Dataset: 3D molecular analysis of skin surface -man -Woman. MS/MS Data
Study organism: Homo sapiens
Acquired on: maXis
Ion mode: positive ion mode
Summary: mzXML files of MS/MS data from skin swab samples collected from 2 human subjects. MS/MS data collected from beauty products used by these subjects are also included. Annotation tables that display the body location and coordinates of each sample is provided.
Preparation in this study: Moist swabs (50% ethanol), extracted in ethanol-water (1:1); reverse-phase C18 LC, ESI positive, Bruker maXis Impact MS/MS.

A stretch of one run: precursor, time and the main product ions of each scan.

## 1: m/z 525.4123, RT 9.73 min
Mass|relative abundance %
209.8670|2
249.1945|4
278.2202|4
307.2725|3
311.1919|3
314.8007|2
322.2413|3
378.7820|2
391.1788|3
422.8581|3
451.3761|4
457.1523|2
473.2303|3
488.8465|3
505.5706|5
522.3940|3
522.6351|2
522.6851|3
523.0719|2
523.3696|6
523.5980|7
525.4097|100

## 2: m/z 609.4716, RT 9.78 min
Mass|relative abundance %
135.0007|25
221.0800|15
241.0941|16
255.2314|22
256.2316|15
259.3139|16
270.9721|24
282.0477|15
283.2644|33
307.1857|17
336.9416|15
344.9742|14
355.0649|56
356.0557|21
357.3397|15
362.9479|18
406.9499|21
474.9548|16
573.3442|14
586.3784|14
606.4936|14
609.4722|100

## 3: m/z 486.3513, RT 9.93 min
Mass|relative abundance %
100.0842|11
169.8967|10
192.8790|10
274.1331|12
281.9676|10
285.9448|9
319.1272|12
338.9795|10
351.1709|10
352.9072|19
354.0146|19
359.1328|12
388.1313|12
402.1861|13
418.8784|13
419.2002|13
420.8887|11
429.3246|9
484.2822|10
484.4925|8
486.3492|100

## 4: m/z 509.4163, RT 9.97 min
Mass|relative abundance %
135.0010|9
197.9728|8
226.9428|11
265.9512|8
305.9560|10
311.3050|11
335.1907|14
339.2728|9
371.1529|10
383.9321|11
407.0820|9
435.1459|9
443.3665|11
443.9450|8
487.5549|11
489.2789|11
506.8881|10
507.2897|11
507.3338|27
507.3792|9
507.4099|13
509.4146|100

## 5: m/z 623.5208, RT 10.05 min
Mass|relative abundance %
110.0629|8
119.0826|7
129.1010|7
133.0838|8
156.0137|8
174.0696|7
190.1221|7
225.2458|7
231.7615|7
238.2257|9
255.2327|7
256.2331|13
327.2658|7
413.9439|7
462.3499|9
477.8698|8
543.4060|9
583.3413|8
585.5014|7
596.8235|7
620.8924|8
623.5184|100

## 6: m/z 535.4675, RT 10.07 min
Mass|relative abundance %
148.9561|10
172.0381|11
199.0914|11
253.2735|13
263.2318|11
264.2596|9
284.3215|18
291.2625|12
329.3104|19
330.0114|9
397.2047|13
488.4644|9
500.1180|11
500.3272|16
504.3369|11
532.3480|13
532.3848|14
532.4295|9
533.2576|9
533.3425|10
533.4062|11
535.4662|100

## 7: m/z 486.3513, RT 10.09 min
Mass|relative abundance %
200.9463|10
216.0150|7
218.8379|8
239.9830|8
291.1641|6
301.2178|12
319.1520|8
329.3033|5
352.8989|9
370.8345|11
377.9348|5
380.3295|7
403.1604|5
415.3098|7
417.1328|6
443.3453|6
481.8852|6
484.3741|8
486.3514|100

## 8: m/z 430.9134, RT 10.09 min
Mass|relative abundance %
145.9143|10
158.9587|17
226.9531|100
309.2226|2
311.2996|12
312.2922|4
351.1000|13
361.2666|10
362.9177|14
411.4458|25
428.1624|14
428.4137|12
428.7267|9
429.2379|12
429.3369|15

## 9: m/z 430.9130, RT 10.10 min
Mass|relative abundance %
95.0811|8
158.9604|14
226.9468|100
227.9449|11
245.1401|13
260.0321|11
294.9419|15
299.3465|10
309.2713|8
311.2913|17
312.2994|9
324.0552|7
345.2216|9
410.4288|12
414.9445|15
428.2444|10
428.3655|13
428.4297|11
428.7346|9
429.2663|8
429.3234|21
429.3692|11

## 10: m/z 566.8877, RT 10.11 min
Mass|relative abundance %
90.9300|44
149.0900|48
158.9594|48
184.9740|35
226.9487|100
248.8839|29
270.9787|31
294.8496|36
294.9384|28
296.9412|37
298.0189|31
329.2452|43
362.9246|95
363.9317|45
430.9229|67
431.9123|35
521.4305|31
542.0383|48
564.4204|32
564.4889|51
564.9150|43
565.2812|31

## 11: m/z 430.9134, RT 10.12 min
Mass|relative abundance %
158.9632|14
218.2346|17
226.9495|100
227.1044|9
228.9555|20
252.8681|12
294.9453|18
296.2866|9
310.2730|15
311.2932|18
312.3022|40
313.2950|10
355.8175|12
362.9199|40
363.9346|13
389.3550|12
428.3597|12
428.4447|22
429.0231|14
429.1674|9
429.2457|12
429.3220|26

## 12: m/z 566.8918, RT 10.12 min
Mass|relative abundance %
141.9509|28
158.9620|72
160.0314|32
216.9254|33
226.9502|70
227.9557|33
250.0941|39
294.9386|42
362.9285|48
364.9294|31
367.0995|31
371.1523|32
429.3199|31
430.9114|100
498.8930|80
524.3702|30
529.3898|31
529.8163|39
533.3171|35
534.8992|36
564.4063|30
564.4880|34

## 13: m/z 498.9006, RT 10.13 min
Mass|relative abundance %
158.9607|28
162.9345|24
226.9492|100
229.0790|30
294.9394|22
313.3091|26
326.3448|30
362.9276|20
363.9279|25
370.3668|20
395.3228|32
430.9213|20
433.3637|22
434.3942|33
437.8103|21
455.3759|31
478.3266|39
478.3832|22
494.9510|24
496.2845|20
496.9808|28
497.3979|43

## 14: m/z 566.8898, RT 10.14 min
Mass|relative abundance %
90.9739|14
128.9498|17
226.9509|100
294.9449|33
300.0121|20
308.2929|14
311.2841|16
328.8164|14
355.2817|13
362.9279|34
392.2868|13
429.3351|17
430.9176|29
433.3672|18
485.3826|12
507.9285|18
516.3411|13
541.6875|24
564.4272|14
564.5023|27
564.9278|15
565.3070|17

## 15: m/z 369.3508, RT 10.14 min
Mass|relative abundance %
105.0663|15
109.0945|20
112.0872|16
119.0807|21
124.1213|25
128.8953|20
133.0979|18
135.1145|19
137.1321|17
161.1262|59
188.1520|19
193.1917|16
201.1606|16
217.1986|19
231.2049|28
243.2065|29
244.2037|16
255.2032|19
313.2796|17
324.2101|18
367.1863|16
369.3478|100
